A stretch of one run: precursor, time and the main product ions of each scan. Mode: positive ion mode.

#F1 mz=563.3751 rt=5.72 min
563.3785 (100), 405.2529 (5), 324.3678 (4), 236.1012 (5)

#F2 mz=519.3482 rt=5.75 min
519.3501 (100), 389.9824 (5), 276.8774 (6), 229.0056 (5), 184.0784 (19), 133.1052 (6), 104.1088 (7)

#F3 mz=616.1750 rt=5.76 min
616.1779 (52), 557.1696 (47), 540.0019 (100), 477.9730 (50), 475.9889 (34), 393.9701 (40), 288.9542 (34)

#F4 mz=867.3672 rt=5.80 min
809.5507 (4), 456.1677 (6), 455.1668 (18), 454.1683 (39), 453.1670 (100), 249.1854 (5)

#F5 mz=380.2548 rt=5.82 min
331.2166 (3), 266.2740 (3), 265.2718 (28), 264.2697 (100), 262.2541 (9), 232.9226 (3), 107.0881 (4), 96.0812 (10), 93.0700 (8), 83.0698 (3), 82.0654 (15), 80.0519 (3), 79.0547 (7), 67.0547 (5)

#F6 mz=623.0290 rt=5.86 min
623.0322 (100), 559.0186 (4), 558.0151 (25), 541.0082 (9), 540.0053 (74), 477.9879 (36), 475.9949 (16), 457.9855 (6), 455.9887 (14), 415.9720 (11), 413.9781 (9), 393.9694 (19), 373.9644 (4), 351.9640 (5), 331.9539 (8), 289.9446 (4)

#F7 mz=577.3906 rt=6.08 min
577.3929 (100), 502.0041 (5), 476.2520 (7), 429.1628 (6), 180.9611 (8), 155.0122 (7)

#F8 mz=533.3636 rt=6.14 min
533.3658 (100), 354.9274 (6), 262.9211 (6)

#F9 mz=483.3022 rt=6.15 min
480.8077 (3), 464.3088 (9), 299.2545 (4), 258.1116 (7), 185.0754 (6), 184.0746 (100), 124.9976 (3), 105.1128 (7), 104.1070 (45)

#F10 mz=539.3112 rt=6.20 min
526.3370 (4), 483.2469 (28), 359.2599 (4), 337.2722 (7), 184.0741 (100), 146.9823 (13), 86.0965 (5)

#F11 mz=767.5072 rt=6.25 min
767.5095 (100), 542.3229 (7), 539.3099 (6), 479.7019 (7), 473.1899 (5), 455.1819 (6), 145.1051 (5), 104.1070 (26)

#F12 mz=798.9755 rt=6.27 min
798.9781 (43), 544.3322 (6), 543.3237 (21), 542.3215 (100), 540.3173 (5), 539.8160 (9), 539.3116 (14), 521.3467 (3), 520.3387 (15), 483.2480 (6), 105.1096 (5), 104.1075 (43)

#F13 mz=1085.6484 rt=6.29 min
1085.6511 (53), 647.4503 (11), 590.3200 (7), 569.3434 (12), 568.3403 (66), 567.3214 (16), 566.3216 (79), 546.3446 (9), 545.3442 (24), 544.3401 (100), 543.3251 (35), 542.3248 (86), 526.3341 (6), 521.3405 (15), 520.3402 (93), 507.2436 (6), 105.1094 (7), 104.1072 (74)

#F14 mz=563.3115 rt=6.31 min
550.3362 (8), 543.3248 (4), 534.2838 (3), 526.3154 (5), 508.2503 (14), 507.2499 (100), 268.1557 (3), 184.0729 (30), 146.9843 (8), 133.0843 (4), 104.1082 (90), 86.0981 (13)

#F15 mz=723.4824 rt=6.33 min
723.4864 (100), 534.3118 (6), 184.0713 (9), 104.1079 (4)

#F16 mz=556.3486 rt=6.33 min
556.3513 (100), 553.3399 (3), 447.4011 (4), 422.9969 (5), 422.8110 (3), 350.1361 (3), 266.0565 (7), 259.1707 (3), 133.0832 (7), 104.1086 (6)

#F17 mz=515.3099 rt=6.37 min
515.3140 (7), 513.3220 (7), 512.8287 (11), 512.3201 (23), 460.2510 (14), 459.2476 (100), 314.2809 (8), 313.2731 (38), 240.1015 (4), 184.0763 (6), 146.9817 (47), 133.0879 (3), 104.1095 (6), 86.0968 (4)

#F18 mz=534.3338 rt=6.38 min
534.3362 (100), 531.8336 (9), 515.6571 (5), 471.8596 (5), 194.0071 (5), 104.1079 (5)

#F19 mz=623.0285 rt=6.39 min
623.0319 (100), 559.0195 (4), 558.0148 (25), 541.0081 (8), 540.0059 (69), 478.9863 (4), 477.9920 (27), 475.9956 (9), 457.9854 (4), 455.9877 (14), 415.9704 (8), 413.9779 (6), 393.9710 (10), 351.9581 (4), 331.9572 (5), 125.9931 (4)

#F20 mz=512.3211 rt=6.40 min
512.3243 (100), 509.8168 (5), 376.9861 (5), 345.0146 (5), 145.1256 (5), 139.0035 (6)

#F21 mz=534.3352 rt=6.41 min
534.3364 (100), 532.3349 (7), 492.2514 (13), 449.1992 (13), 446.9805 (5), 413.9991 (5), 372.8400 (5), 287.2385 (5), 262.9238 (10)

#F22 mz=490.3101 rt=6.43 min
490.3112 (100), 488.2939 (5), 487.3106 (9), 449.1982 (7), 404.0042 (5), 392.8904 (6), 356.1409 (6), 184.0741 (5), 104.1056 (6)

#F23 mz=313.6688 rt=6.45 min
312.0322 (18), 296.0523 (22), 295.1960 (12), 277.1581 (15), 268.1479 (11), 240.1005 (11), 237.9923 (11), 192.9559 (19), 184.0738 (100), 163.0180 (10), 162.9462 (13), 158.0381 (19), 136.9328 (17), 131.0025 (19), 112.9906 (42), 104.1088 (47), 86.0963 (17), 85.1025 (9)

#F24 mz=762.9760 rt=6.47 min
762.9789 (67), 520.3245 (3), 519.3264 (25), 518.3224 (100), 516.3151 (4), 515.8160 (11), 515.3145 (18), 496.3430 (6), 459.2506 (9), 104.1078 (56)

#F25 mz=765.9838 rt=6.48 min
763.9823 (14), 763.4810 (38), 762.9798 (40), 520.3274 (5), 519.3246 (31), 518.3210 (100), 516.3201 (3), 515.8215 (6), 515.3118 (12), 496.3400 (11), 459.2466 (8), 104.1069 (45)

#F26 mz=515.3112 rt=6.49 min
515.3132 (15), 485.7758 (7), 478.3310 (7), 460.2516 (15), 459.2485 (100), 313.2732 (8), 104.1073 (69)

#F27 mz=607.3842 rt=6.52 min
607.3832 (100), 604.3728 (6), 590.3082 (6), 562.2950 (6), 560.2946 (14), 545.3188 (6), 544.3250 (15), 508.7523 (7), 177.1146 (7), 133.0864 (12), 104.1058 (15)

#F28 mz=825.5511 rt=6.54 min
825.5532 (100), 734.0181 (4), 681.0977 (6), 544.3454 (4), 104.1068 (10)

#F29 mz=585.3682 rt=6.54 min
585.3705 (100), 583.3513 (8), 488.1284 (4), 419.8149 (4), 302.0822 (6), 191.1246 (5), 184.9248 (4), 169.0212 (4), 145.1222 (5), 133.0858 (5), 131.0077 (5), 104.1050 (8), 89.0604 (5)

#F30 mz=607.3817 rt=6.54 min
607.3857 (100), 560.2926 (6), 545.3308 (5), 544.3304 (10), 504.2771 (6), 475.2105 (6), 457.2045 (6), 240.1071 (7)

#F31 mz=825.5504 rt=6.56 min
825.5511 (100), 209.0755 (6), 193.4486 (5), 184.0755 (6)

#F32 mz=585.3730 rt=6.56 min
585.3703 (100), 583.3699 (6), 518.3255 (7), 506.9865 (5), 327.3053 (7), 324.9132 (7), 175.0947 (8), 147.1019 (5), 131.1085 (6), 104.1082 (6), 89.0606 (8)

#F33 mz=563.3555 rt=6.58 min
563.3572 (100), 560.3562 (5), 519.2717 (5), 518.2465 (14), 507.2608 (4), 476.2419 (4), 475.2141 (11), 457.2043 (6), 389.7432 (4), 332.0812 (4), 133.0858 (4), 104.1069 (6), 87.0465 (4)

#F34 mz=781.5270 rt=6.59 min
781.5313 (100), 670.1857 (6), 629.1181 (5), 576.8860 (6), 560.1662 (5), 267.1700 (4), 184.0728 (8), 104.1070 (6)

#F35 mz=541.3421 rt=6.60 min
541.3422 (36), 486.2685 (13), 485.2639 (100), 339.2921 (5), 146.9827 (4), 104.1075 (46), 86.0979 (4)

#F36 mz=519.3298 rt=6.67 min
519.3331 (25), 505.3475 (4), 504.3427 (18), 459.2502 (4), 258.1118 (4), 184.0741 (100), 104.1076 (43)

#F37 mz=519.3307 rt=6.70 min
519.3305 (29), 504.3462 (12), 459.2523 (4), 339.2876 (5), 184.0739 (100), 104.1082 (39)

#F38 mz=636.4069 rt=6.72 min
636.4055 (100), 634.3992 (5), 625.6000 (7), 284.8452 (6), 133.0864 (7)

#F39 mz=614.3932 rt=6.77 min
614.3911 (100), 611.8863 (7), 611.3843 (6), 611.3121 (5), 530.3472 (6), 523.0223 (6), 382.2235 (5), 104.1083 (12), 103.0764 (9), 89.0608 (15)

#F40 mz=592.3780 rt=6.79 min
592.3802 (100), 532.3368 (5), 492.2758 (5), 441.2429 (5), 339.9362 (4), 301.1520 (4), 262.9224 (5), 184.0726 (9), 147.1017 (4), 145.1220 (4), 133.0853 (14), 104.1075 (19)

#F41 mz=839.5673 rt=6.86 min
839.5731 (100), 644.0106 (7), 572.8497 (5), 226.9510 (6), 202.1167 (6), 143.0324 (5)

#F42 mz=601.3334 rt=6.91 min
598.3754 (4), 486.8226 (3), 343.3174 (8), 342.3068 (21), 341.3048 (100), 314.1653 (5), 313.1622 (5), 285.2656 (5), 268.2738 (3), 267.2651 (3), 261.0425 (6), 184.0764 (18), 173.0222 (5), 155.0095 (13), 104.1065 (13), 97.0982 (4), 95.0838 (6), 85.1024 (4)

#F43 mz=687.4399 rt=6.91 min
687.4351 (52), 671.5581 (4), 639.2880 (16), 491.2831 (4), 332.7265 (5), 237.1646 (4), 185.0773 (4), 184.0736 (100), 177.1099 (5)

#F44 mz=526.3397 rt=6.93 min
526.3392 (27), 524.3702 (9), 523.3271 (4), 341.3101 (4), 185.0767 (8), 184.0738 (100)

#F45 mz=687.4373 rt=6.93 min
687.4404 (54), 685.4193 (5), 546.3544 (5), 184.0737 (100), 177.1089 (5), 147.1001 (5), 133.0868 (6), 103.0775 (6)

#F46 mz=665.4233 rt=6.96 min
665.4259 (100), 663.4258 (6), 620.2699 (7), 547.3540 (7), 546.3535 (10), 539.0120 (5), 505.9433 (5), 203.1669 (7), 133.0860 (5)

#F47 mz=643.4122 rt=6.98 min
643.4139 (100), 641.3207 (4), 548.3439 (4), 167.0697 (4), 133.0879 (5)

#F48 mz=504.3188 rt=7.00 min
504.3210 (100), 462.2682 (24), 461.2650 (80), 444.2588 (5), 443.2545 (7), 421.8242 (4), 383.2025 (4), 341.3073 (11), 133.0835 (5), 89.0613 (7)

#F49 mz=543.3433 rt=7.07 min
543.3441 (24), 513.8072 (8), 506.3604 (7), 488.2826 (17), 487.2801 (100), 341.3058 (7), 146.9828 (5), 104.1074 (62), 86.0972 (4)

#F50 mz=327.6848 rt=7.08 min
323.2227 (29), 314.0672 (17), 312.0385 (18), 299.6754 (21), 296.0541 (34), 291.1675 (20), 282.1617 (19), 240.1027 (37), 240.0360 (17), 237.9921 (34), 236.9849 (34), 192.9619 (18), 184.0775 (100), 158.0386 (18), 131.0002 (20), 112.9910 (37), 104.1084 (52), 86.0958 (17)

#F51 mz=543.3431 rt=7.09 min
543.3458 (16), 513.8102 (6), 506.3627 (7), 488.2834 (12), 487.2800 (100), 341.3062 (6), 146.9828 (3), 105.1111 (4), 104.1075 (62)

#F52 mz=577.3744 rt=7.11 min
577.3761 (100), 575.3593 (6), 574.3744 (11), 546.3450 (7), 193.1344 (6), 133.0886 (14), 115.1102 (6), 104.1077 (7), 103.0750 (8)

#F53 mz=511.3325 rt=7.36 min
511.3367 (100), 509.3933 (4), 509.3135 (9), 508.8323 (5), 508.3746 (14), 355.2174 (4), 308.9351 (4), 240.0988 (5), 221.1152 (4), 184.0753 (15), 135.0042 (4), 133.0862 (4), 128.9556 (7), 105.1113 (5), 104.1073 (30), 89.0610 (5), 86.0983 (6), 80.9491 (5)

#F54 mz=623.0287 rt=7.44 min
623.0328 (100), 558.0164 (29), 541.0068 (9), 540.0067 (76), 477.9885 (23), 475.9945 (13), 457.9846 (5), 455.9905 (13), 415.9722 (11), 413.9752 (9), 393.9725 (13), 353.9599 (5), 351.9625 (4), 331.9541 (5)

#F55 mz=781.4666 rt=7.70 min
781.4715 (100), 777.4992 (5), 591.2075 (5), 297.1729 (6), 185.0720 (12), 184.0741 (97), 131.0888 (5)

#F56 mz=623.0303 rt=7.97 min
623.0298 (100), 559.0184 (4), 558.0184 (24), 541.0114 (8), 540.0056 (74), 477.9926 (29), 475.9933 (12), 455.9874 (12), 416.9633 (4), 415.9738 (12), 413.9754 (5), 393.9721 (8), 391.9729 (4), 351.9615 (5), 331.9572 (5), 269.9382 (4)

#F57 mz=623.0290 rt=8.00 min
623.0321 (100), 558.0182 (22), 541.0081 (8), 540.0067 (67), 477.9900 (24), 475.9956 (17), 455.9880 (12), 415.9709 (6), 413.9753 (11), 393.9715 (12), 353.9609 (4), 351.9591 (4), 331.9574 (5), 291.9413 (3), 168.0030 (3)

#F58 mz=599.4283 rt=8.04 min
355.2119 (9), 339.2106 (5), 338.2074 (23), 337.2054 (100), 320.1990 (23), 319.1951 (72)

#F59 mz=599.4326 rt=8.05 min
338.2065 (17), 337.2054 (100), 320.1980 (19), 319.1952 (77)

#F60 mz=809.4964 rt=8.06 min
809.5016 (100), 693.4801 (2), 662.4745 (1), 606.4404 (1), 531.2270 (1), 379.1717 (2), 357.2287 (1), 185.0804 (3), 184.0744 (25)

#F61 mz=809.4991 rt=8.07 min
809.4995 (100), 661.4589 (3), 239.1457 (3), 184.0746 (42)

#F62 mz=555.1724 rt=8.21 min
555.1765 (80), 406.1712 (8), 405.1685 (31), 404.1677 (100), 361.2371 (4)

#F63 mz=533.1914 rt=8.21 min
384.1817 (4), 383.1865 (10), 382.1842 (68), 339.2513 (12), 232.1792 (16), 231.1750 (100), 176.1176 (4), 175.1112 (20), 164.0174 (5), 162.0991 (5), 161.0960 (44)

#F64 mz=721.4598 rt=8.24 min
674.0548 (3), 667.4926 (24), 666.4837 (100), 543.4871 (15), 542.4951 (84), 542.4259 (4), 520.5143 (3), 184.0726 (15), 177.1133 (3), 146.9808 (10), 133.0839 (6), 89.0620 (6), 86.0962 (8)

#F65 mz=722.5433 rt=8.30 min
722.5489 (5), 667.4883 (29), 666.4825 (100), 542.4911 (15), 184.0741 (7), 133.0845 (4), 89.0611 (4), 86.0945 (4)

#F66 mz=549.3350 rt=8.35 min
549.3392 (100), 350.2367 (4), 331.2188 (4), 313.2066 (26), 295.1940 (26), 282.1419 (4), 277.1499 (5), 277.0669 (4), 265.1015 (6), 261.1099 (4), 121.0684 (4)

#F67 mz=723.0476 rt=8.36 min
723.0540 (5), 721.4133 (5), 721.3400 (3), 668.4877 (6), 667.4840 (33), 666.4838 (100), 542.4924 (14), 178.1173 (3), 133.0873 (7)

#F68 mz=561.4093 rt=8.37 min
561.4141 (100), 559.3933 (7), 559.1299 (4), 526.3380 (4), 302.2169 (4), 301.2134 (4), 80.9491 (4)

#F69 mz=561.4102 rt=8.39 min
561.4130 (100), 559.4219 (11), 549.3124 (4), 543.3989 (6)

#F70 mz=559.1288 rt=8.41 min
559.1290 (100), 543.3887 (5), 380.2686 (7), 283.1955 (9), 193.0853 (5)

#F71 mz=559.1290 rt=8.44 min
559.1327 (100), 362.2732 (2), 357.0690 (4), 283.0476 (1), 281.1766 (3), 266.9985 (3), 226.9446 (1), 209.0337 (2), 184.0742 (2)

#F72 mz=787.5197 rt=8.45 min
787.5173 (16), 783.5129 (4), 727.5638 (12), 726.5603 (26), 725.5578 (54), 696.9642 (4), 667.4813 (19), 666.4846 (23), 544.4979 (4), 543.4894 (6), 542.4877 (15), 213.1126 (4), 202.1234 (4), 185.0783 (12), 184.0747 (100), 184.0243 (4), 133.0864 (6), 89.0613 (8)

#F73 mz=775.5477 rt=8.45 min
773.6576 (3), 771.5169 (4), 438.7799 (3), 390.2754 (6), 387.2797 (5), 386.2796 (7), 385.2744 (25), 185.0755 (4), 184.0740 (100), 177.1138 (3), 145.1211 (4), 133.0858 (5), 89.0603 (4), 81.0708 (4)

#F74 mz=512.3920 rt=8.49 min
510.3211 (6), 509.3896 (8), 380.7770 (10), 380.2729 (17), 372.2656 (13), 371.7655 (41), 371.2646 (100), 362.7625 (18), 362.2564 (12), 281.2565 (5), 251.1193 (8), 233.1111 (7), 223.0898 (8), 193.0901 (7), 181.0876 (8)

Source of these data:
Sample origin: Homo sapiens
Acquired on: maXis
Preparation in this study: Stool extracted overnight at 4 C in 70% methanol with sulfamethoxazole standard, diluted 1:4; Kinetex C18 UPLC, Bruker maxis qTOF, positive mode, data-dependent MS2.
Study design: Stool and serum metabolomes of patients with inflammatory bowel disease (Crohn's disease, ulcerative colitis) and healthy controls were profiled by untargeted LC-MS/MS. The design compares disease groups and sample types to find molecular signatures of Crohn's disease location and severity.
Sample: clinical group: inflammatory bowel disease; material: blood serum
Project: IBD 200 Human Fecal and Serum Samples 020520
